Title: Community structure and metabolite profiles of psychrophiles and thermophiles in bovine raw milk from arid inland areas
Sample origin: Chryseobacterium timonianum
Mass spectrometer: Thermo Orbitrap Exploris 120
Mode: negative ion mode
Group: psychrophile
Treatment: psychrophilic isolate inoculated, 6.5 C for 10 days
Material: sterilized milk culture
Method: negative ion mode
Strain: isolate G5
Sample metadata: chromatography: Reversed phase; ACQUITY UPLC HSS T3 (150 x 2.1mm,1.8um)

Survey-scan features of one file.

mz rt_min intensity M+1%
428.8384 1.09 1.3e4 -
241.0332 1.10 3.3e4 -
378.9186 1.10 2.9e4 -
155.0464 1.10 1.4e4 -
430.9288 1.10 1.4e4 -
416.8958 1.10 2.1e4 -
405.0032 1.10 1.7e4 -
350.9236 1.10 1.4e4 -
446.9064 1.11 1.8e4 -
189.0342 1.11 1.2e4 -
112.0042 1.11 2.4e4 -
274.0937 1.12 1.7e4 -
151.0263 1.12 1.6e4 -
173.0356 1.12 1.4e4 -
173.0536 1.12 1.7e4 -
132.9237 1.12 1.7e4 -
226.0394 1.13 7.4e4 -
115.0402 1.13 6.6e4 -
125.0246 1.13 4.4e4 -
137.0358 1.13 4.3e4 -
325.1177 1.13 1.7e4 -
352.1365 1.13 1.5e4 -
147.0665 1.13 1.4e4 -
289.1408 1.13 1.2e4 -
187.0614 1.14 1.3e5 10
186.1138 1.14 1.1e5 10
111.0202 1.14 8.3e4 -
270.0657 1.14 7.1e4 9
127.0151 1.14 3.7e4 -
201.1134 1.14 2.9e4 -
227.0676 1.14 2.8e4 -
186.0774 1.14 2.6e4 -
243.0625 1.14 2.6e4 -
173.0820 1.14 2.4e4 -
317.0915 1.14 2.4e4 -
111.0453 1.14 2.3e4 -
144.0668 1.14 2.1e4 -
218.1036 1.14 2.0e4 -
232.0830 1.14 1.9e4 -
417.1156 1.14 1.9e4 -
273.0654 1.14 1.8e4 -
201.0770 1.14 1.8e4 -
172.0982 1.14 1.7e4 -
179.0350 1.14 1.6e4 -
198.0045 1.14 1.6e4 -
183.0665 1.14 1.5e4 -
263.0445 1.14 1.5e4 -
143.0716 1.14 1.5e4 -
135.0314 1.14 1.5e4 -
217.1083 1.14 1.4e4 -
301.0570 1.14 1.4e4 -
161.0821 1.14 1.4e4 -
125.0358 1.14 1.4e4 -
229.1082 1.14 1.3e4 -
279.0383 1.14 1.3e4 -
257.0783 1.14 1.3e4 -
252.0628 1.14 1.2e4 -
401.1209 1.14 1.2e4 -
185.0094 1.14 1.2e4 -
134.0474 1.14 8.3e4 -
300.1821 1.14 7.3e4 19
300.9994 1.14 6.8e4 16
158.0825 1.14 6.0e4 10
195.0664 1.14 4.1e4 -
215.0928 1.14 3.7e4 -
266.0898 1.14 3.3e4 -
245.1033 1.14 2.8e4 -
191.0352 1.14 2.7e4 -
231.0877 1.14 2.6e4 -
183.0301 1.14 2.5e4 -
312.0953 1.14 2.5e4 -
235.0251 1.14 2.2e4 -
171.0665 1.14 2.0e4 -
131.0716 1.14 2.0e4 -
209.0457 1.14 1.9e4 -
130.9988 1.14 1.9e4 -
273.0735 1.14 1.8e4 -
203.0927 1.14 1.7e4 -
166.0512 1.14 1.5e4 -
239.0929 1.14 1.5e4 -
251.0788 1.14 1.4e4 -
485.2247 1.14 1.3e4 -
175.0613 1.14 1.3e4 -
441.1983 1.14 1.3e4 -
182.0098 1.14 1.3e4 -
259.1190 1.14 1.3e4 -
229.0389 1.14 1.2e4 -
211.0614 1.14 1.2e4 -
415.1363 1.15 1.6e4 -
152.0355 1.15 1.5e4 -
199.0977 1.15 1.3e4 -
400.1074 1.15 1.5e4 -
206.0132 1.16 4.5e4 -
287.0889 1.16 4.2e4 -
241.0833 1.16 4.1e4 -
277.0601 1.16 2.8e4 -
294.9537 1.16 2.1e4 -
135.8950 1.16 1.4e4 -
165.0408 1.17 1.4e4 -
117.9289 1.17 1.5e5 -
